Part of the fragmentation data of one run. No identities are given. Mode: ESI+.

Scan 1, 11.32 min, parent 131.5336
88.0048; 1.00 / 78.9995; 0.20 / 115.9645; 0.12 / 97.0102; 0.08 / 111.0208; 0.06 / 79.0186; 0.03

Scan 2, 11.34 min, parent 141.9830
118.9677; 1.00 / 100.9573; 0.14 / 141.9835; 0.14 / 59.9310; 0.11 / 60.0451; 0.04 / 101.0022; 0.04 / 55.0578; 0.04 / 126.1327; 0.04 / 65.0784; 0.04 / 99.0314; 0.04 / 84.8885; 0.04

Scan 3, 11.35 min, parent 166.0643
102.0224; 1.00 / 142.9671; 0.74 / 84.0120; 0.50 / 120.0326; 0.24 / 115.9643; 0.15 / 125.0382; 0.10 / 143.0484; 0.09 / 138.9567; 0.07 / 121.9796; 0.05 / 100.0503; 0.05

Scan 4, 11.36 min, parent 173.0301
150.0144; 1.00 / 122.0196; 0.36 / 132.0038; 0.33 / 148.9772; 0.09 / 173.0302; 0.09 / 104.0090; 0.06 / 130.9666; 0.06 / 149.9803; 0.04 / 128.9508; 0.03 / 89.9404; 0.03 / 145.0353; 0.03 / 99.0035; 0.03 / 131.9703; 0.02 / 107.9508; 0.02

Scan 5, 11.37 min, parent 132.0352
88.0048; 1.00 / 89.0025; 0.60 / 97.0102; 0.13 / 115.9644; 0.12 / 78.9996; 0.11 / 79.9973; 0.11 / 100.0144; 0.08 / 111.0205; 0.07 / 117.9598; 0.06 / 98.0077; 0.06 / 112.0182; 0.05 / 116.9720; 0.04 / 122.0196; 0.04 / 79.0185; 0.03 / 91.0090; 0.03

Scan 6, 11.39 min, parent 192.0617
128.0195; 1.00 / 110.0091; 0.26 / 151.0355; 0.12 / 146.0299; 0.11 / 123.9646; 0.07 / 100.0248; 0.06 / 82.0142; 0.05 / 118.9843; 0.04 / 96.9955; 0.03 / 68.9829; 0.02

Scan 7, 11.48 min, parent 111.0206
88.0048; 1.00 / 78.9996; 0.21 / 97.0101; 0.13 / 79.0186; 0.03 / 56.9655; 0.02

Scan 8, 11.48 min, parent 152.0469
88.0048; 1.00 / 111.0206; 0.43 / 78.9995; 0.20 / 97.0100; 0.14 / 79.0185; 0.13 / 115.9644; 0.12 / 138.9801; 0.10 / 100.0145; 0.09 / 133.9748; 0.08 / 129.0200; 0.03 / 69.9942; 0.03 / 116.9720; 0.02 / 91.0092; 0.02

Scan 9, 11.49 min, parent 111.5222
88.0048; 1.00 / 89.0025; 0.74 / 78.9995; 0.25 / 97.0100; 0.13 / 79.9973; 0.12 / 98.0078; 0.08 / 79.0185; 0.06 / 91.0065; 0.03 / 56.9655; 0.02

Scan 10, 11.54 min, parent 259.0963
259.0965; 1.00 / 207.8757; 0.49 / 235.8708; 0.43 / 225.8864; 0.29 / 194.9408; 0.25 / 217.9569; 0.21 / 244.0734; 0.12 / 212.9516; 0.11 / 230.8921; 0.10 / 235.8953; 0.07 / 204.1552; 0.05 / 166.9457; 0.05 / 241.0858; 0.05 / 189.8651; 0.04 / 235.9670; 0.04 / 248.9019; 0.04 / 231.0656; 0.03 / 213.0904; 0.02

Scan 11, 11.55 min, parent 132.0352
88.0048; 1.00 / 89.0025; 0.70 / 78.9996; 0.21 / 97.0101; 0.15 / 98.0078; 0.13 / 115.9645; 0.13 / 79.9972; 0.12 / 111.0205; 0.10 / 79.0183; 0.08 / 117.9596; 0.06 / 100.0144; 0.05 / 116.9723; 0.05 / 122.0193; 0.05 / 69.9943; 0.03 / 112.0185; 0.03 / 58.0258; 0.02

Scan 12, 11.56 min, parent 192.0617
128.0195; 1.00 / 110.0091; 0.30 / 151.0354; 0.12 / 146.0297; 0.10 / 100.0248; 0.06 / 82.0145; 0.06 / 123.9645; 0.06 / 119.0493; 0.05 / 86.9933; 0.04 / 96.9956; 0.04 / 118.9839; 0.04 / 169.0346; 0.03 / 72.0449; 0.03 / 68.9827; 0.03

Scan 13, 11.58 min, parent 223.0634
199.9965; 1.00 / 223.0637; 0.75 / 176.9806; 0.71 / 158.9711; 0.22 / 207.0326; 0.20 / 149.0234; 0.15 / 209.0113; 0.12 / 140.9614; 0.12 / 170.1138; 0.12 / 181.9862; 0.11 / 96.9723; 0.06 / 110.9132; 0.06 / 170.1757; 0.06 / 199.9504; 0.05 / 156.0878; 0.05 / 94.9028; 0.05 / 123.0439; 0.04

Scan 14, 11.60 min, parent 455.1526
373.0991; 1.00 / 275.1315; 0.57 / 355.0877; 0.43 / 187.0265; 0.23 / 293.1054; 0.23 / 396.1147; 0.20 / 391.1096; 0.20 / 293.1422; 0.17 / 414.1242; 0.12 / 183.0693; 0.10 / 137.0962; 0.10 / 237.0100; 0.07 / 229.0383; 0.07 / 177.1807; 0.06 / 197.1570; 0.05 / 327.0080; 0.05 / 201.0797; 0.05 / 122.9561; 0.05

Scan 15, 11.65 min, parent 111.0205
88.0048; 1.00 / 78.9995; 0.23 / 97.0099; 0.11 / 56.9655; 0.02

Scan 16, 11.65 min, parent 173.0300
150.0143; 1.00 / 122.0196; 0.38 / 132.0038; 0.33 / 148.9772; 0.11 / 173.0301; 0.11 / 130.9664; 0.08 / 128.9510; 0.08 / 131.9668; 0.07 / 149.9778; 0.06 / 99.0036; 0.06 / 89.9404; 0.05 / 104.0090; 0.05 / 145.0353; 0.03 / 149.9404; 0.03 / 146.9613; 0.03 / 131.9297; 0.03 / 80.9931; 0.03 / 107.9509; 0.02

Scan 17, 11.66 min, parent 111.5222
88.0048; 1.00 / 89.0025; 0.67 / 78.9995; 0.19 / 97.0100; 0.15 / 79.9974; 0.14 / 98.0077; 0.07 / 79.0184; 0.05 / 56.9655; 0.02

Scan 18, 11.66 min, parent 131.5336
88.0048; 1.00 / 78.9996; 0.22 / 97.0100; 0.13 / 115.9645; 0.13 / 111.0206; 0.07 / 116.9720; 0.04 / 79.0184; 0.04 / 70.0132; 0.03 / 100.0143; 0.03 / 101.0123; 0.02

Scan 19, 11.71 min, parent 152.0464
88.0048; 1.00 / 111.0206; 0.44 / 78.9995; 0.20 / 97.0100; 0.14 / 79.0184; 0.14 / 115.9643; 0.11 / 138.9800; 0.09 / 133.9748; 0.08 / 100.0144; 0.08 / 69.9942; 0.03 / 91.0091; 0.03 / 116.9721; 0.03 / 129.0198; 0.02

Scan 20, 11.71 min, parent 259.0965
259.0964; 1.00 / 207.8755; 0.37 / 235.8706; 0.25 / 225.8861; 0.25 / 194.9406; 0.22 / 244.0733; 0.16 / 217.9566; 0.16 / 212.9511; 0.09 / 235.8953; 0.06 / 189.8651; 0.05 / 204.1556; 0.05 / 241.0862; 0.05 / 166.9457; 0.04 / 230.8915; 0.04 / 235.9668; 0.03 / 231.0648; 0.02 / 213.0912; 0.02 / 248.9015; 0.02

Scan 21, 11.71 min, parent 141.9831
118.9676; 1.00 / 100.9571; 0.11 / 141.9834; 0.10 / 59.9309; 0.10 / 97.0677; 0.03 / 56.0863; 0.03 / 128.0999; 0.03 / 75.9009; 0.03 / 138.9413; 0.03 / 55.0432; 0.03

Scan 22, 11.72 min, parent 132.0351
88.0048; 1.00 / 89.0025; 0.52 / 97.0099; 0.15 / 115.9643; 0.13 / 98.0078; 0.12 / 78.9995; 0.10 / 117.9598; 0.08 / 79.9973; 0.08 / 79.0184; 0.06 / 112.0182; 0.05 / 111.0206; 0.05 / 100.0144; 0.05 / 116.9722; 0.02

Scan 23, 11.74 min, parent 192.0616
128.0195; 1.00 / 110.0091; 0.34 / 146.0299; 0.12 / 151.0355; 0.12 / 123.9648; 0.06 / 82.0144; 0.06 / 100.0248; 0.06 / 96.9957; 0.04 / 86.9933; 0.04 / 118.9841; 0.04 / 68.9828; 0.04 / 169.0346; 0.03 / 105.0037; 0.03 / 72.0450; 0.02

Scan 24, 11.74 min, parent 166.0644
102.0224; 1.00 / 142.9670; 0.81 / 84.0119; 0.59 / 120.0327; 0.35 / 125.0382; 0.19 / 115.9643; 0.18 / 121.9870; 0.14 / 124.9569; 0.09 / 122.9399; 0.06 / 79.0852; 0.06 / 53.9454; 0.06

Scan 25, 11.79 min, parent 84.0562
84.0561; 1.00 / 56.0501; 0.56

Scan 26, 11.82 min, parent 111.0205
88.0048; 1.00 / 78.9995; 0.20 / 97.0101; 0.11 / 56.9654; 0.02

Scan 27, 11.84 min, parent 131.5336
88.0048; 1.00 / 78.9995; 0.27 / 115.9645; 0.16 / 97.0101; 0.11 / 116.9722; 0.04 / 111.0209; 0.03 / 69.9943; 0.02 / 70.9971; 0.02 / 55.9537; 0.02

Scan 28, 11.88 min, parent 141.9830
118.9676; 1.00 / 59.9310; 0.15 / 141.9834; 0.14 / 100.9571; 0.10 / 53.0211; 0.04 / 131.8597; 0.04

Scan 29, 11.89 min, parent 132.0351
88.0048; 1.00 / 89.0026; 0.67 / 78.9996; 0.15 / 115.9644; 0.13 / 79.9973; 0.11 / 97.0101; 0.11 / 117.9600; 0.07 / 98.0077; 0.07 / 100.0143; 0.07 / 111.0205; 0.06 / 79.0185; 0.06 / 91.0092; 0.04 / 116.9723; 0.03 / 109.1165; 0.02

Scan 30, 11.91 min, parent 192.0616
128.0196; 1.00 / 110.0091; 0.32 / 151.0355; 0.16 / 146.0300; 0.12 / 123.9646; 0.09 / 100.0248; 0.08 / 82.0144; 0.08 / 96.9957; 0.04 / 118.9841; 0.04 / 86.9933; 0.04 / 72.0451; 0.03 / 68.9828; 0.03 / 169.0351; 0.02 / 150.0218; 0.02 / 146.9801; 0.02

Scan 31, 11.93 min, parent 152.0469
88.0048; 1.00 / 111.0206; 0.44 / 78.9995; 0.22 / 115.9644; 0.13 / 97.0100; 0.12 / 79.0185; 0.11 / 138.9801; 0.10 / 100.0144; 0.08 / 133.9748; 0.08 / 69.9942; 0.03 / 91.0091; 0.03 / 129.0198; 0.02 / 116.9722; 0.02

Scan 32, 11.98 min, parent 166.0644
102.0223; 1.00 / 142.9669; 0.97 / 84.0121; 0.44 / 120.0327; 0.39 / 125.0379; 0.26 / 115.9641; 0.14 / 143.0483; 0.11 / 124.9564; 0.08 / 101.0253; 0.08 / 137.0147; 0.07 / 124.9777; 0.07 / 51.0194; 0.07 / 92.0419; 0.06 / 147.8614; 0.06 / 81.9192; 0.05

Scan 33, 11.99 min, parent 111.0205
88.0048; 1.00 / 78.9996; 0.19 / 97.0101; 0.11 / 79.0185; 0.03 / 56.9655; 0.02

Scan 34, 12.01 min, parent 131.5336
88.0048; 1.00 / 78.9995; 0.25 / 115.9644; 0.14 / 97.0100; 0.11 / 100.0142; 0.06 / 79.0185; 0.04 / 91.0092; 0.03

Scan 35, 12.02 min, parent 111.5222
88.0048; 1.00 / 89.0025; 0.52 / 78.9995; 0.21 / 79.9973; 0.15 / 97.0099; 0.10 / 98.0075; 0.06 / 79.0183; 0.05 / 91.0063; 0.03 / 56.9654; 0.03

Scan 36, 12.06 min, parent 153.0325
89.0025; 1.00 / 112.0184; 0.56 / 79.9972; 0.19 / 100.0145; 0.16 / 98.0078; 0.16 / 88.0048; 0.16 / 117.9598; 0.14 / 140.9755; 0.10 / 135.9703; 0.08 / 101.0123; 0.08 / 130.0171; 0.08 / 91.0092; 0.06 / 111.0206; 0.05 / 111.9686; 0.04 / 78.9996; 0.04 / 100.0111; 0.03 / 70.9919; 0.03 / 102.0224; 0.02

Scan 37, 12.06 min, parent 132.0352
88.0048; 1.00 / 89.0025; 0.67 / 78.9995; 0.21 / 115.9643; 0.17 / 97.0100; 0.14 / 79.9973; 0.11 / 98.0078; 0.10 / 117.9598; 0.06 / 79.0185; 0.05 / 111.0208; 0.05 / 112.0182; 0.05 / 91.0092; 0.03 / 98.0113; 0.02 / 116.9721; 0.02 / 100.0143; 0.02

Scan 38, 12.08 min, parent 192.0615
128.0195; 1.00 / 110.0090; 0.27 / 151.0354; 0.15 / 146.0297; 0.09 / 123.9646; 0.08 / 100.0247; 0.06 / 82.0144; 0.05 / 96.9957; 0.05 / 86.9932; 0.04 / 68.9828; 0.03 / 118.9841; 0.03 / 72.0450; 0.03 / 169.0347; 0.03

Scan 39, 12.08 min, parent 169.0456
146.0299; 1.00 / 128.0195; 0.60 / 118.0352; 0.23 / 113.9639; 0.21 / 130.9666; 0.20 / 148.9770; 0.18 / 100.0247; 0.17 / 164.0401; 0.16 / 114.9564; 0.15 / 127.9724; 0.14 / 169.0460; 0.12 / 161.9696; 0.11 / 104.9522; 0.09 / 128.1072; 0.09 / 110.0090; 0.09 / 159.9687; 0.08 / 116.9722; 0.08 / 114.9641; 0.08

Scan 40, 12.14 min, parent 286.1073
286.1072; 1.00 / 271.0839; 0.45 / 256.0600; 0.17 / 270.0757; 0.05 / 234.8998; 0.04 / 262.8954; 0.03 / 87.0434; 0.02 / 69.0959; 0.02 / 93.9921; 0.02 / 226.9543; 0.02 / 73.9060; 0.02 / 102.0443; 0.02

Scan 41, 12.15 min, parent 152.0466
88.0048; 1.00 / 111.0206; 0.52 / 78.9995; 0.20 / 97.0100; 0.14 / 115.9644; 0.12 / 79.0185; 0.11 / 100.0143; 0.09 / 138.9801; 0.09 / 133.9748; 0.08 / 91.0092; 0.04 / 69.9942; 0.03 / 116.9722; 0.03 / 129.0199; 0.02

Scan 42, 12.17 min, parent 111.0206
88.0048; 1.00 / 78.9995; 0.21 / 97.0100; 0.08

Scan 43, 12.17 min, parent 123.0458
79.0185; 1.00 / 70.0133; 0.83 / 56.9655; 0.33 / 82.0144; 0.18 / 61.0079; 0.11 / 88.0237; 0.11 / 100.0248; 0.07 / 80.1119; 0.05 / 71.0654; 0.05

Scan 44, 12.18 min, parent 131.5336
88.0048; 1.00 / 78.9995; 0.22 / 97.0100; 0.13 / 115.9643; 0.10 / 79.0186; 0.04 / 111.0205; 0.03 / 69.9942; 0.02 / 106.0099; 0.02 / 122.0636; 0.02

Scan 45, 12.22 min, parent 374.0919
333.0655; 1.00 / 268.0391; 0.33 / 351.0761; 0.30 / 274.0524; 0.20 / 374.0916; 0.13 / 318.0424; 0.06 / 328.0599; 0.06 / 300.0321; 0.05 / 295.0264; 0.05 / 222.0335; 0.04 / 277.0155; 0.04 / 251.0365; 0.04 / 250.0289; 0.03 / 310.0485; 0.03 / 351.1473; 0.03 / 264.0442; 0.02

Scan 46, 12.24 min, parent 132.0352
88.0048; 1.00 / 89.0025; 0.62 / 78.9995; 0.15 / 97.0100; 0.11 / 79.9973; 0.11 / 115.9642; 0.11 / 98.0077; 0.10 / 117.9597; 0.08 / 111.0207; 0.08 / 112.0182; 0.05 / 79.0183; 0.05 / 100.0143; 0.05 / 89.1159; 0.02 / 116.9676; 0.02 / 127.9273; 0.02

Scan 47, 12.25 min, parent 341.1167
277.0746; 1.00 / 295.0852; 0.70 / 259.0638; 0.13 / 300.0907; 0.13 / 318.1006; 0.05 / 323.2402; 0.03 / 217.7551; 0.03 / 313.0957; 0.03 / 233.0842; 0.02 / 251.0955; 0.02

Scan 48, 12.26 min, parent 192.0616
128.0195; 1.00 / 110.0091; 0.33 / 151.0353; 0.17 / 146.0300; 0.11 / 100.0248; 0.08 / 82.0144; 0.08 / 123.9643; 0.07 / 118.9841; 0.04 / 96.9956; 0.04 / 86.9933; 0.04 / 105.0037; 0.03 / 146.9803; 0.03 / 68.9828; 0.03 / 150.0219; 0.03 / 141.9590; 0.03 / 72.0450; 0.03 / 169.0344; 0.02 / 78.9850; 0.02

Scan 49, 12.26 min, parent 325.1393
279.1077; 1.00 / 302.1238; 0.77 / 297.1184; 0.67 / 235.1179; 0.22 / 320.1335; 0.22 / 253.1284; 0.18 / 75.0266; 0.18 / 261.0970; 0.18 / 95.0163; 0.15 / 77.0059; 0.12 / 93.0372; 0.11 / 284.1136; 0.09 / 207.0862; 0.08 / 57.0705; 0.06 / 217.1066; 0.06 / 221.9600; 0.05 / 176.9051; 0.05 / 243.0859; 0.05

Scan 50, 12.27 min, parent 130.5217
85.0074; 1.00 / 126.9721; 0.77 / 108.0231; 0.61 / 76.0022; 0.35 / 87.0048; 0.19 / 90.0049; 0.16 / 122.0824; 0.14 / 74.9605; 0.13

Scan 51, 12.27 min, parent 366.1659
302.1237; 1.00 / 279.1078; 0.76 / 297.1183; 0.60 / 320.1334; 0.33 / 261.0975; 0.26 / 235.1176; 0.13 / 325.1389; 0.11 / 253.1290; 0.11 / 284.1136; 0.10 / 343.1488; 0.07 / 291.3136; 0.07 / 266.9033; 0.06 / 159.1825; 0.06 / 301.7125; 0.06 / 162.9961; 0.06 / 160.9983; 0.06 / 214.2173; 0.06 / 225.1373; 0.05

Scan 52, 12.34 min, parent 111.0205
88.0048; 1.00 / 78.9996; 0.21 / 97.0100; 0.11 / 79.0184; 0.03 / 77.9994; 0.03

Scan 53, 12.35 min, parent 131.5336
88.0048; 1.00 / 78.9996; 0.30 / 115.9642; 0.17 / 97.0101; 0.14 / 111.0209; 0.03 / 69.9941; 0.03 / 108.0112; 0.03 / 101.0271; 0.02

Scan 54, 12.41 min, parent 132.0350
88.0048; 1.00 / 89.0025; 0.62 / 78.9995; 0.18 / 115.9643; 0.18 / 97.0100; 0.18 / 79.9972; 0.11 / 98.0078; 0.10 / 117.9597; 0.07 / 100.0142; 0.07 / 111.0204; 0.06 / 112.0183; 0.06 / 79.0184; 0.05 / 116.9722; 0.04 / 87.0286; 0.02 / 91.0091; 0.02

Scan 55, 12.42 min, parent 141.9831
118.9676; 1.00 / 141.9833; 0.14 / 59.9308; 0.12 / 100.9571; 0.10 / 128.9630; 0.04 / 103.8610; 0.03 / 68.0259; 0.03 / 56.0727; 0.03 / 73.0694; 0.03

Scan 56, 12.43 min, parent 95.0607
72.0285; 1.00 / 63.0233; 0.32 / 71.0297; 0.09 / 83.0379; 0.05 / 62.0246; 0.04 / 81.0337; 0.04 / 67.0549; 0.02

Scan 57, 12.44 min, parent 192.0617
128.0195; 1.00 / 110.0091; 0.33 / 151.0354; 0.17 / 146.0298; 0.12 / 123.9645; 0.09 / 100.0248; 0.08 / 82.0144; 0.07 / 118.9840; 0.04 / 96.9955; 0.04 / 86.9932; 0.03 / 68.9828; 0.03 / 72.0450; 0.02

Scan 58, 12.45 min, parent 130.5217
85.0074; 1.00 / 108.0232; 0.68 / 126.9723; 0.68 / 76.0022; 0.39 / 77.9994; 0.37 / 89.9403; 0.34 / 87.0047; 0.33 / 97.0153; 0.21 / 128.9637; 0.15 / 108.9617; 0.14 / 127.9724; 0.14 / 67.9353; 0.13 / 54.9305; 0.13 / 107.9507; 0.12

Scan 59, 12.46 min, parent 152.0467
88.0048; 1.00 / 111.0206; 0.51 / 78.9995; 0.24 / 97.0100; 0.14 / 115.9643; 0.13 / 79.0185; 0.11 / 138.9801; 0.10 / 133.9747; 0.09 / 100.0144; 0.08 / 91.0091; 0.04 / 69.9941; 0.04 / 116.9722; 0.02 / 129.0199; 0.02

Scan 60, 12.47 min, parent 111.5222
88.0048; 1.00 / 89.0024; 0.56 / 78.9995; 0.19 / 97.0100; 0.13 / 79.9973; 0.12 / 98.0076; 0.05 / 80.0349; 0.03 / 56.9654; 0.02

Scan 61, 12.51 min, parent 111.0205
88.0048; 1.00 / 78.9995; 0.20 / 97.0100; 0.10 / 77.9994; 0.02 / 87.0046; 0.02

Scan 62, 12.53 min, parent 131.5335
88.0048; 1.00 / 78.9996; 0.22 / 115.9645; 0.13 / 97.0101; 0.10 / 111.0205; 0.05 / 79.0185; 0.03 / 116.9724; 0.03

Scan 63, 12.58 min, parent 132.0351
88.0048; 1.00 / 89.0025; 0.80 / 78.9996; 0.20 / 115.9643; 0.15 / 97.0100; 0.14 / 79.9973; 0.14 / 111.0206; 0.11 / 98.0078; 0.09 / 112.0183; 0.08 / 117.9599; 0.07 / 100.0144; 0.07 / 79.0184; 0.04 / 116.9720; 0.04 / 91.0092; 0.04

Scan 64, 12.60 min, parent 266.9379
194.1339; 1.00 / 203.1391; 0.93 / 220.9063; 0.47 / 202.8955; 0.28 / 185.1288; 0.28 / 243.9224; 0.11 / 174.9009; 0.09 / 212.1447; 0.08 / 226.1544; 0.08 / 184.8852; 0.07 / 225.9114; 0.07 / 156.8902; 0.05 / 180.1182; 0.05 / 192.9114; 0.05 / 95.0861; 0.04 / 225.0434; 0.03 / 109.1016; 0.03 / 69.0706; 0.03

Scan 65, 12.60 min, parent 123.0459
79.0185; 1.00 / 70.0133; 0.99 / 56.9655; 0.36 / 100.0248; 0.13 / 88.0238; 0.09 / 61.0080; 0.08 / 82.0143; 0.06 / 70.9850; 0.05 / 108.8775; 0.05 / 112.8484; 0.05 / 117.0166; 0.05 / 61.9403; 0.04 / 51.9187; 0.04

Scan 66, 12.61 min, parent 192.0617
128.0195; 1.00 / 110.0090; 0.30 / 151.0353; 0.16 / 146.0298; 0.14 / 123.9644; 0.09 / 100.0248; 0.08 / 82.0145; 0.06 / 96.9957; 0.05 / 169.0348; 0.04 / 86.9933; 0.04 / 118.9842; 0.03 / 72.0451; 0.03 / 168.9983; 0.02 / 68.9827; 0.02 / 150.0218; 0.02 / 146.9804; 0.02 / 118.0350; 0.02

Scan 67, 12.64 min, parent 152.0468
88.0048; 1.00 / 111.0206; 0.52 / 78.9995; 0.23 / 115.9643; 0.12 / 97.0100; 0.12 / 79.0184; 0.10 / 133.9748; 0.09 / 138.9800; 0.09 / 100.0144; 0.08 / 69.9942; 0.04 / 91.0091; 0.03 / 116.9722; 0.02

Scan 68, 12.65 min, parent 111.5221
88.0048; 1.00 / 89.0025; 0.65 / 78.9996; 0.24 / 79.9972; 0.16 / 97.0100; 0.12 / 98.0076; 0.07 / 80.0350; 0.04 / 100.0113; 0.04 / 79.0185; 0.03 / 91.0064; 0.02

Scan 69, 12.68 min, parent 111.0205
88.0048; 1.00 / 78.9996; 0.21 / 97.0100; 0.15 / 77.9992; 0.03 / 87.0045; 0.02

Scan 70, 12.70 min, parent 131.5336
88.0048; 1.00 / 78.9995; 0.28 / 115.9643; 0.15 / 97.0100; 0.08 / 116.9720; 0.04 / 94.0515; 0.02 / 58.9969; 0.02 / 111.0209; 0.02 / 98.0950; 0.02 / 83.9189; 0.02

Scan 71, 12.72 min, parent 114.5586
71.0298; 1.00 / 62.0245; 0.35 / 82.9949; 0.13 / 81.9963; 0.11 / 91.0013; 0.10 / 92.0000; 0.09 / 94.0458; 0.04 / 80.0349; 0.03 / 82.0143; 0.03 / 92.0404; 0.02 / 69.8831; 0.02 / 69.0705; 0.02

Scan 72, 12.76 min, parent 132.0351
88.0047; 1.00 / 89.0025; 0.75 / 115.9644; 0.17 / 78.9996; 0.14 / 97.0099; 0.13 / 79.9973; 0.12 / 98.0076; 0.10 / 117.9596; 0.09 / 112.0182; 0.09 / 79.0183; 0.07 / 111.0205; 0.07 / 100.0143; 0.07 / 116.9719; 0.05 / 91.0095; 0.03 / 69.9943; 0.03 / 86.0972; 0.02 / 121.8907; 0.02 / 121.1262; 0.02

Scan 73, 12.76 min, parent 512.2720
194.9408; 1.00 / 217.9565; 0.96 / 212.9511; 0.35 / 216.0410; 0.23 / 235.9669; 0.14 / 166.9457; 0.13 / 248.0162; 0.08 / 205.9698; 0.07 / 242.9518; 0.07 / 54.9611; 0.06

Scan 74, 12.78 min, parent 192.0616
128.0195; 1.00 / 110.0090; 0.31 / 151.0354; 0.17 / 146.0299; 0.12 / 123.9645; 0.08 / 100.0248; 0.07 / 96.9958; 0.07 / 82.0143; 0.06 / 118.9842; 0.05 / 86.9933; 0.05 / 68.9828; 0.03 / 169.0349; 0.02 / 72.0450; 0.02 / 105.0037; 0.02 / 150.0217; 0.02 / 109.9793; 0.02

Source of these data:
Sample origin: Gossypium
Mass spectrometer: Q Exactive
Preparation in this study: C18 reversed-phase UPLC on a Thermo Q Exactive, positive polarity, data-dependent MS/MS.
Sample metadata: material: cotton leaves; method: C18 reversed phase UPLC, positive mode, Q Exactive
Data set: Massive Cotton pos gutcontent faeces
